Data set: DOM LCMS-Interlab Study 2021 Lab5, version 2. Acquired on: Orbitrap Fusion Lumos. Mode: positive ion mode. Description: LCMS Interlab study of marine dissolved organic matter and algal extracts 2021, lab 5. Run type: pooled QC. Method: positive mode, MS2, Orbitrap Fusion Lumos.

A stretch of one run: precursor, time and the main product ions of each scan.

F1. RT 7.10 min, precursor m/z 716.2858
strong (>30%): 582.2683 600.2790 626.2946 716.2917
medium (5-30%): 89.0599 173.9620 185.9622 247.9632 451.3215 469.3353 484.2297 552.2578 570.2691 595.2749 601.2864 608.2833 613.2877 630.2897

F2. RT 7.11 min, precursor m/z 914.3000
strong (>30%): 738.2671
medium (5-30%): 269.9427 287.9534 509.3242 604.2450 619.2319 622.2568 630.2607 648.2762 664.2658 676.2675 739.2726 756.2750 914.3007
weak (<5%): 209.9219 574.2342 650.2513 720.2579

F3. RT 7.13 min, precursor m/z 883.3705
strong (>30%): 707.3382 883.3694
medium (5-30%): 159.0032 379.0245 397.0359 531.3058 699.1777 725.4839
weak (<5%): 182.0089 537.3088 554.8161 568.4772 678.7916

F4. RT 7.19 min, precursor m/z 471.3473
strong (>30%): 471.3458
medium (5-30%): 380.7388 381.7393
weak (<5%): 71.0920 90.9762 91.1256 246.2598 263.1632 317.2115 340.7993 363.7894 460.5562

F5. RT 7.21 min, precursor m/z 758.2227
strong (>30%): 299.0616 359.0283 503.1078
medium (5-30%): 91.0570 149.0447 167.0553 221.0848 225.0428 239.0947 281.0511 285.0098 344.9765 355.0698 415.0368 429.0882 451.8282 465.3085 758.2245

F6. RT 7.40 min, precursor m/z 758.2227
strong (>30%): 299.0617 359.0285 503.1080
medium (5-30%): 91.0571 149.0447 167.0553 221.0837 225.0426 239.0946 281.0504 285.0098 344.9763 355.0706 399.6901 415.0371 429.0887 688.9119 758.2205

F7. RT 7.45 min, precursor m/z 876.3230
strong (>30%): 453.3358 566.2686 584.2791
medium (5-30%): 289.9715 407.3305 435.3253 471.3465 506.2476 579.2764 592.2842 597.2867 602.2897 656.3005 682.2806 700.2902 701.2973 718.3009 876.3234

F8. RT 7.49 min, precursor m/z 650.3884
strong (>30%): 454.3393 455.3425 456.3455
medium (5-30%): 408.3337 453.3362 650.3874
weak (<5%): 89.0593 123.1164 133.0857 149.1323 409.3372 410.3419 436.3283 438.3361 454.3026 472.3491 474.3531 609.2868

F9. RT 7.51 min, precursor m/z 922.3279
strong (>30%): 453.3357 566.2682 584.2787 881.3269
medium (5-30%): 294.9756 407.3310 435.3254 454.3393 455.3435 529.2614 571.2736 579.2739 596.2784 656.3016 700.2897 718.2999 747.3040 876.3204

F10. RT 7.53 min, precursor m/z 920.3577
strong (>30%): 453.3362 879.3318
medium (5-30%): 189.2373 193.7845 199.0578 210.9852 228.2089 265.0717 287.0885 292.9800 318.2847 366.9957 445.0132 527.2662 569.2772 685.2878 691.5258 745.3094

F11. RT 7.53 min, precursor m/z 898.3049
strong (>30%): 453.3378 588.2513 606.2597 648.2733 722.2734 898.3063
medium (5-30%): 195.9426 207.8579 208.2542 208.7544 209.9220 302.0800 311.9548 493.3315 603.2382 704.2634 764.2815 824.3048

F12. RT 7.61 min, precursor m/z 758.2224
strong (>30%): 299.0616 359.0287 503.1076
medium (5-30%): 91.0571 149.0447 167.0553 221.0841 225.0428 239.0947 281.0510 285.0080 341.0182 344.9765 355.0698 415.0371 429.0887 744.8307 758.2224

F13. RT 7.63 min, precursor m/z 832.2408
strong (>30%): 239.0948 299.0615 355.0700
medium (5-30%): 149.0447 167.0552 221.0844 225.0426 281.0500 285.0095 344.9774 359.0288 387.2184 415.0371 429.0895 503.1100 556.2874 588.0401 648.6981

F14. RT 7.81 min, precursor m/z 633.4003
strong (>30%): 440.3605
medium (5-30%): 89.0594 439.3570
weak (<5%): 148.0979 172.9199 187.1383 209.0941 217.7964 596.3065

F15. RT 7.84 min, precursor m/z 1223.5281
strong (>30%): 407.3304 453.3357 579.3674 597.3777 853.4509
medium (5-30%): 135.1167 175.1475 189.1633 217.1579 257.0803 285.2215 389.3203 435.3262 471.3485 495.3460 561.3563
weak (<5%): 149.1322 743.4171

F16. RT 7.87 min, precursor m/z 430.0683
strong (>30%): 121.0646 232.0579 430.0681
medium (5-30%): 75.0116 149.0595 189.0521 220.9988 264.0053 319.2073 352.2482 356.8147 380.7383
weak (<5%): 89.9107 105.0470 112.8971 318.9972 342.0327 421.0448

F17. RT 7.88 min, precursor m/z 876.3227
strong (>30%): 453.3360 566.2685
medium (5-30%): 289.9717 376.0965 506.2477 507.2554 524.2587 525.2658 542.2685 578.2684 584.2794 596.2786 626.2899 682.2800 700.2902 701.2970 760.3099 876.3214

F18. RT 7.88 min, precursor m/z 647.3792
strong (>30%): 454.3391 455.3423
medium (5-30%): 453.3357
weak (<5%): 89.0593 95.0851 121.1007 175.1478 177.1632 189.1636 190.1669 217.1580 218.1616 235.1690 236.1720 409.3373 436.3285 437.3317 473.3516

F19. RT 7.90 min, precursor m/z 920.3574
strong (>30%): 292.9800 453.3366 527.2670 879.3312
medium (5-30%): 149.1327 235.1690 407.3302 427.0032 435.3260 445.0109 509.2561 545.2749 569.2780 685.2916 703.3006 721.3105 745.3101
weak (<5%): 629.3011

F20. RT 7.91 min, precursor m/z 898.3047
strong (>30%): 722.2739 898.3047
medium (5-30%): 223.9378 243.8237 453.3371 493.3252 565.2573 588.2505 606.2615 634.2563 660.2778 805.8059 880.2942
weak (<5%): 154.8868 190.0692 194.9682 266.1953 281.7853

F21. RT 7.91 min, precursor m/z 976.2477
strong (>30%): 453.3357
medium (5-30%): 141.9443 166.8665 210.9109 355.2037 393.6562 417.1792 444.0575 445.3190 492.3683 573.8441 627.0231 628.8475 676.2177 822.9843

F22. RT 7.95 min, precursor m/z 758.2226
strong (>30%): 299.0615 359.0281
medium (5-30%): 90.9763 91.0570 149.0448 167.0550 221.0843 225.0427 239.0947 281.0508 285.0089 341.0167 344.9757 355.0698 415.0374 429.0886 503.1072 758.2237

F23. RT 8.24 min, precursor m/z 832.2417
strong (>30%): 239.0951 299.0617 355.0699
medium (5-30%): 91.0573 149.0448 167.0552 221.0841 225.0432 281.0509 285.0093 344.9756 359.0285 373.0820 415.0366 429.0888 503.1087 736.1244 832.2342

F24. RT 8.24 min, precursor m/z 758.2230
strong (>30%): 299.0618 359.0284 429.0887 503.1078
medium (5-30%): 90.9764 91.0572 149.0449 167.0553 221.0841 225.0431 239.0948 281.0512 285.0102 341.0172 344.9768 355.0702 415.0369 758.2210

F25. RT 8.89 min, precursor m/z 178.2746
strong (>30%): 137.0595
medium (5-30%): 55.9343 94.0410 114.9712 122.0360
weak (<5%): 88.0211 91.0540 96.9607 105.0332 109.9693 127.9795 132.9586 137.9875 138.0628 145.9903 150.0914 155.9333 155.9745

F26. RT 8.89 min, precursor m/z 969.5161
strong (>30%): 359.1180 361.1336 378.1359 482.1627 496.1790 664.3177 665.3256 969.5165
medium (5-30%): 159.0416 277.0395 291.0554 315.0180 328.0262 330.0427 360.1260 480.1482 481.1541 495.1705

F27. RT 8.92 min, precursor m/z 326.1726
strong (>30%): 233.8996 238.8785 261.8946
medium (5-30%): 115.9637 116.9716 210.8839 215.8891 234.9003 243.8842 256.9154 262.8782 262.8954 279.9055 280.8475 280.9049 284.9111 303.9208 326.1724

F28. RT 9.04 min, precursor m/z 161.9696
strong (>30%): 53.0252 71.0301 79.0540 79.9406 91.0541 107.0727 117.0696 134.0600 134.0960 145.0646

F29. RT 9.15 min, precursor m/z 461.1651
strong (>30%): 278.0028 461.1655
medium (5-30%): 90.9763 140.0162 414.7315
weak (<5%): 80.9476 106.9813 119.0854 120.0886 137.0598 156.0115 196.7907 264.8738 268.8165 308.1312 325.1582 342.6988 415.7292

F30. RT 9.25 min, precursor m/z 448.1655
strong (>30%): 206.9977 209.9848 236.9845 251.9954 361.1344 379.1445 407.1402 425.1499
medium (5-30%): 135.0677 137.0596 192.9946 207.9818 208.0055 225.0084 235.9765 237.9797 343.1231 348.1259

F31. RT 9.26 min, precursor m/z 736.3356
strong (>30%): 159.0412 329.1958 430.1284 736.3353
medium (5-30%): 386.1392 448.1391 690.3298 708.3409
weak (<5%): 217.0700 312.0864 314.1722 328.1875 371.2410 383.1133 471.1551 555.1904 599.0416 675.3101

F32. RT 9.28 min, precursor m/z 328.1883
strong (>30%): 235.8960 240.8750 263.8911 264.8740
medium (5-30%): 118.9675 207.8865 208.8834 212.8796 226.8937 230.8910 236.8784 245.8805 258.8862 264.8921 281.9041 282.8852 286.9067 328.1890

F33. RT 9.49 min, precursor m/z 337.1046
strong (>30%): 200.8807 272.8653 290.8760 337.1045
medium (5-30%): 80.9476 90.9764 102.0985 156.8901 161.1506 172.8855 182.8699 210.8648 210.8756 228.8770 255.8811 266.1902 273.8470 273.8672

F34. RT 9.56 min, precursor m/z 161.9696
strong (>30%): 91.0540 96.9254 105.0696 107.0729 134.0602

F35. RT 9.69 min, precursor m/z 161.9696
strong (>30%): 63.9221 105.0699 107.0728 119.0852 132.0559 144.0812

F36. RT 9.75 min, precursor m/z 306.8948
strong (>30%): 90.9764 137.0595
medium (5-30%): 138.0629 255.8809 260.8848 283.9005
weak (<5%): 113.8695 135.1166 153.1275 154.8945 170.1538 182.1537 183.8962 198.8842 238.9074 273.8908 278.8964 283.8761

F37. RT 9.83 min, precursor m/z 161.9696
strong (>30%): 51.9891 52.0332 65.0478 74.9368 91.0541 106.0650 107.0728 115.9255 119.0854 120.0804 147.1042

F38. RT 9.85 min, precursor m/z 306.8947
strong (>30%): 90.9764 137.0595
medium (5-30%): 138.0629 255.8808 260.8847 283.9006
weak (<5%): 113.8697 122.0359 135.1169 158.9639 170.1539 182.1537 183.8961 198.8843 216.8992 221.9002 238.9072 278.8970

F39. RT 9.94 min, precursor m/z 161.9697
strong (>30%): 80.9246 91.0543 102.1214 105.0697 107.0726 121.0760 134.0965

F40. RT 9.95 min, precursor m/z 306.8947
strong (>30%): 90.9764 137.0595
medium (5-30%): 138.0629 198.8841 242.8741 255.8810 260.8847
weak (<5%): 113.8697 135.1164 153.1272 158.9641 165.8855 170.1542 182.1538 216.8992 238.9071 283.8762 283.9003

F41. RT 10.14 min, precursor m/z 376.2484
strong (>30%): 90.9764 137.0595 184.8888
medium (5-30%): 80.9476 88.9779 158.9639 179.1065 185.8889 198.8843 240.9025 270.8690 282.8567 330.8191 376.2491
weak (<5%): 186.8873 218.8940 288.8789 330.8821

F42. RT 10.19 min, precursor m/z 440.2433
strong (>30%): 90.9764 273.1119
medium (5-30%): 80.9476 82.9446 111.8673 118.9078 158.9638 185.7729 241.0861 271.0964 301.8522 303.8358 330.8203 335.7965 352.7794 352.8118 353.8084 371.8468

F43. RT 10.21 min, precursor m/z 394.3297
strong (>30%): 90.9764 394.3258
medium (5-30%): 80.9476 89.8752 106.0397 181.0846 184.8887 233.8997 284.8139 285.8158 312.8084 329.8820 348.7867

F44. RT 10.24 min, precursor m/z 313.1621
strong (>30%): 313.1618
medium (5-30%): 91.0539 149.0230
weak (<5%): 90.9763 100.1261 117.9793 168.0458 169.1977 185.1145 240.8605 248.8893 249.8715 266.8992 267.8998 272.8655 290.8750 290.9139 293.8676

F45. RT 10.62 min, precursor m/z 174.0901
strong (>30%): 92.0366 133.0632
medium (5-30%): 65.0258 106.0523 132.0554 174.0898
weak (<5%): 52.0182 66.0338 77.0132 79.0414 93.0446 104.0367 105.0447 111.0551 132.0804 134.0713 147.0790 159.0666

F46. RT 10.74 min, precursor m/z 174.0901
strong (>30%): 92.0367 133.0634
medium (5-30%): 65.0258 106.0524 132.0556 174.0901
weak (<5%): 52.0181 66.0336 77.0133 79.0414 93.0446 104.0367 105.0446 111.0552 134.0712 147.0665 147.0789 159.0666

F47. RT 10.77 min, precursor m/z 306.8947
strong (>30%): 90.9764 137.0596
medium (5-30%): 138.0631
weak (<5%): 59.9428 66.0115 80.9477 152.0704 153.1268 161.2069

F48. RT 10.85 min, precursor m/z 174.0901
strong (>30%): 92.0367 133.0633 174.0900
medium (5-30%): 65.0258 106.0524 132.0555
weak (<5%): 52.0181 77.0132 79.0414 93.0445 104.0366 105.0446 111.0551 134.0712 147.0789 159.0665

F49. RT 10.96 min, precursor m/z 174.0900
strong (>30%): 92.0367 133.0634 174.0901
medium (5-30%): 65.0258 106.0525 132.0556
weak (<5%): 52.0181 77.0132 79.0415 93.0445 104.0367 105.0447 111.0553 134.0713 146.0715 147.0667 147.0791 159.0668

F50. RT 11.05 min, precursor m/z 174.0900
strong (>30%): 92.0367 133.0634 174.0900
medium (5-30%): 65.0258 106.0524 132.0556 147.0791
weak (<5%): 52.0181 66.0337 77.0132 79.0414 93.0446 104.0368 105.0446 111.0551 134.0713 159.0665

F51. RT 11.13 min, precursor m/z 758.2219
strong (>30%): 299.0617 359.0286
medium (5-30%): 91.0572 149.0448 167.0553 221.0847 225.0424 239.0948 281.0508 285.0094 321.6926 344.9762 355.0697 415.0376 429.0887 503.1081 541.4107 758.2224

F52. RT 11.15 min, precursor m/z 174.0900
strong (>30%): 92.0367 133.0634 174.0900
medium (5-30%): 65.0258 106.0524 132.0556 147.0791
weak (<5%): 52.0181 66.0337 79.0415 93.0446 105.0446 111.0552 134.0713 159.0666

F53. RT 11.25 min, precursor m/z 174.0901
strong (>30%): 92.0367 133.0634 174.0900
medium (5-30%): 65.0258 106.0524 132.0556 147.0790
weak (<5%): 52.0181 66.0336 79.0414 93.0445 104.0366 105.0446 111.0551 134.0712 146.0713 159.0666

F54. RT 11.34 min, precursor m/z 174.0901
strong (>30%): 92.0367 133.0634 174.0900
medium (5-30%): 65.0258 106.0524 132.0556 147.0790
weak (<5%): 52.0181 66.0337 79.0414 93.0445 104.0367 105.0445 111.0551 134.0712 159.0665

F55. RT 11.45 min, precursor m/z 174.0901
strong (>30%): 92.0367 133.0633 174.0899
medium (5-30%): 65.0258 106.0524 132.0555 147.0789
weak (<5%): 52.0181 66.0336 77.0132 79.0414 91.0288 93.0445 104.0367 105.0445 111.0552 134.0711 159.0664

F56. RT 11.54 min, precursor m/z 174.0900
strong (>30%): 92.0367 133.0634 174.0900
medium (5-30%): 65.0258 106.0524 132.0555 147.0790
weak (<5%): 52.0181 66.0337 79.0414 93.0445 104.0367 105.0446 111.0551 134.0712 159.0665

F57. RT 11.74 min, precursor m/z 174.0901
strong (>30%): 92.0367 133.0634 174.0900
medium (5-30%): 65.0258 106.0524 132.0556 147.0790
weak (<5%): 52.0181 66.0336 77.0132 79.0414 93.0445 104.0368 105.0446 111.0551 134.0713 159.0666

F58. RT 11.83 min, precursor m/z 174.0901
strong (>30%): 92.0368 133.0634 174.0901
medium (5-30%): 65.0259 106.0524 132.0556 147.0791
weak (<5%): 52.0181 66.0337 79.0415 93.0446 104.0368 105.0446 111.0552 134.0713 159.0666

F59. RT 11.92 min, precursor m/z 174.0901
strong (>30%): 92.0368 133.0634 174.0900
medium (5-30%): 65.0258 106.0524 132.0556 147.0791
weak (<5%): 52.0181 66.0337 79.0414 93.0446 105.0446 111.0552 134.0713 159.0666

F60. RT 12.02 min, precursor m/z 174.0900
strong (>30%): 92.0368 133.0634 174.0900
medium (5-30%): 65.0258 106.0524 132.0556 147.0791
weak (<5%): 52.0181 66.0337 79.0414 93.0446 104.0367 105.0446 111.0552 134.0713 159.0666
